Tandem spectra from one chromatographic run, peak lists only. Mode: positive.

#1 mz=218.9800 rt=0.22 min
(218.9834,100%)|(190.9884,23%)|(200.9726,18%)|(84.9597,5%)|(162.9936,4%)|(172.9780,4%)|(134.9986,3%)|(191.9892,3%)|(201.9735,3%)|(153.0094,1%)

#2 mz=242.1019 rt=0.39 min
(224.0910,100%)|(242.1004,65%)|(124.0392,43%)|(101.0596,41%)|(55.0547,14%)|(162.0909,12%)|(206.0785,11%)|(142.0496,10%)|(83.0492,7%)|(70.0655,7%)

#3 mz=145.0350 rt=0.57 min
(122.0191,100%)|(84.9597,21%)|(97.0073,9%)|(121.9659,8%)|(126.0915,6%)

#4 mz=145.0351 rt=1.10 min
(122.0191,100%)|(84.9597,23%)|(97.0075,7%)

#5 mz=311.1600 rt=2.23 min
(311.1583,100%)|(264.1710,21%)|(167.0700,10%)|(265.1772,7%)|(184.0965,7%)|(288.1834,6%)|(110.0718,5%)|(87.0441,5%)|(272.2440,4%)|(233.7548,4%)

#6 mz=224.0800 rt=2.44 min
(207.0569,100%)|(125.0151,88%)|(179.0622,54%)|(206.0734,18%)|(163.0307,12%)|(67.0545,7%)|(189.0462,5%)|(165.0094,5%)

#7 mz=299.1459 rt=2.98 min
(299.1443,100%)|(159.0700,8%)|(244.0926,8%)|(229.8020,7%)|(168.0816,7%)|(63.0790,6%)|(60.0765,5%)

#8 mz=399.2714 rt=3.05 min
(399.2713,100%)|(331.2395,6%)

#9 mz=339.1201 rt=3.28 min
(339.1194,100%)|(276.1949,12%)|(84.0810,3%)

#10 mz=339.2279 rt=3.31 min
(339.2271,100%)|(321.2162,28%)|(303.2046,4%)|(322.2185,3%)|(96.0512,2%)

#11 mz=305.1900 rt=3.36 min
(180.1015,100%)|(166.0862,15%)|(138.0909,12%)|(181.1049,7%)

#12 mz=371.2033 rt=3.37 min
(371.2034,100%)|(323.0664,8%)|(149.0953,7%)|(356.0176,7%)|(112.8849,6%)|(218.0632,6%)

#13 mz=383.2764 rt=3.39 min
(383.2770,100%)|(365.2426,16%)|(180.1021,7%)|(93.0695,3%)|(182.1897,3%)|(92.9321,3%)|(78.9954,3%)|(78.0039,3%)

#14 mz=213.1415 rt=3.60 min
(213.1416,100%)|(145.0426,42%)|(129.0477,25%)|(195.1310,23%)|(197.1100,12%)|(131.0268,7%)|(179.0997,7%)|(88.0756,2%)

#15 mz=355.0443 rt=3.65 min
(355.0441,100%)|(139.1135,5%)|(105.0699,5%)|(69.9360,5%)

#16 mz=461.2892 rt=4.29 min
(271.2048,100%)|(253.1945,61%)|(389.2495,32%)|(272.2077,8%)|(159.1169,7%)|(126.0219,6%)|(414.1671,6%)|(130.9640,6%)|(80.0305,5%)|(98.0420,5%)

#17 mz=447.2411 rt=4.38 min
(447.2391,100%)|(429.2333,21%)|(411.2220,14%)|(385.7747,12%)|(407.3549,11%)

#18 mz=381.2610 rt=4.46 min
(381.2612,100%)|(95.0853,7%)

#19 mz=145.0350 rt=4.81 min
(122.0190,100%)|(121.9660,29%)|(84.9596,12%)|(97.0075,9%)|(62.9294,7%)

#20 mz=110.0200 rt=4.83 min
(87.0040,100%)|(77.9988,15%)|(72.9372,8%)|(96.0090,8%)|(67.0544,5%)|(90.9477,4%)

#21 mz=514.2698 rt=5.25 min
(450.2713,100%)|(514.2701,53%)|(335.2095,14%)|(451.2726,6%)

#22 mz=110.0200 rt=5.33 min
(87.0041,100%)|(77.9989,15%)|(96.0092,7%)|(72.9373,7%)|(67.0545,5%)|(90.9476,4%)

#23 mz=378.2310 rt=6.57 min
(337.2042,100%)|(319.1928,51%)|(355.2160,35%)|(243.0902,28%)|(322.2098,5%)

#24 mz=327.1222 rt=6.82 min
(327.1214,100%)|(312.0995,11%)|(310.3101,7%)|(95.0161,7%)|(206.8892,7%)|(156.1012,6%)|(274.9278,6%)

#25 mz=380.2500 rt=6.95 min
(339.2203,100%)|(321.2101,63%)|(357.2322,42%)|(339.1814,8%)|(338.1840,7%)|(322.2136,5%)|(260.2405,4%)

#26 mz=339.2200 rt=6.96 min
(339.2204,100%)|(321.2090,59%)|(336.1695,3%)|(111.8914,2%)

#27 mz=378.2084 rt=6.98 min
(337.1819,100%)|(355.1926,47%)|(335.1661,35%)|(338.1864,9%)|(333.1512,7%)

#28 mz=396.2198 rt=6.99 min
(337.1816,100%)|(355.1925,41%)|(335.1668,31%)|(232.6516,7%)|(71.5340,7%)|(190.3902,6%)|(138.5230,6%)|(78.5915,6%)|(63.4925,5%)|(58.5399,5%)

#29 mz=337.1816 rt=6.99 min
(337.1809,100%)|(335.1674,66%)|(333.1516,14%)|(153.9910,7%)|(243.7359,7%)|(72.9374,7%)|(67.8943,6%)

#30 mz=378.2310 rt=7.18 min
(355.2151,100%)|(337.2050,65%)|(373.2245,15%)|(356.2200,15%)|(266.1523,4%)

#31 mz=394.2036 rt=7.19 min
(371.1871,100%)|(353.1789,47%)|(123.0439,27%)|(351.1620,13%)|(105.8986,7%)|(114.1564,7%)|(239.2394,6%)|(291.2060,6%)

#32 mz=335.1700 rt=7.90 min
(335.1658,100%)|(333.1509,31%)|(331.1357,11%)|(72.9305,6%)|(96.8694,5%)

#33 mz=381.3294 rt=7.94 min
(381.3289,100%)|(145.0433,32%)|(129.0479,20%)|(347.2926,6%)|(363.3185,6%)|(241.1511,6%)|(70.8865,5%)|(60.0531,5%)

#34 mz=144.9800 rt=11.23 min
(121.9660,100%)|(62.9294,21%)|(103.9557,12%)

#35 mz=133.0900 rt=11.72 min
(89.0595,100%)|(64.9277,83%)|(123.9640,39%)|(89.0019,14%)|(121.9661,10%)|(93.0438,9%)|(69.8823,8%)

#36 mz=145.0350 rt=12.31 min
(122.0191,100%)|(121.9660,27%)|(84.9597,14%)|(97.0076,8%)|(62.9293,6%)

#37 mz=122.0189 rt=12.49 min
(122.0190,100%)|(97.0075,25%)|(72.9373,19%)|(90.9474,8%)|(99.0032,6%)|(78.9972,5%)|(116.9661,5%)|(62.9293,4%)|(104.0084,4%)|(113.9634,4%)

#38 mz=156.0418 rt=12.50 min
(113.9635,100%)|(72.9373,97%)|(156.0418,91%)|(131.9742,51%)|(90.9475,41%)|(115.9639,24%)|(132.9583,21%)|(142.9671,20%)|(114.9662,20%)|(102.9479,15%)

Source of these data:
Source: Mus musculus
MS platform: Q Exactive
Sample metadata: extract: methanol-water (1:1); time: surgery; method: C18 reverse phase, positive mode, Q Exactive; strain: C57BL/6N; material: stool; sleep: ad libitum; treatment: BBS (control); latitude and longitude as deposited: 42.06 N, 87.67 W
Dataset: ONR Primary - Stool
Keywords: sleep, GNPS, ONR, Stool, Metabolomics
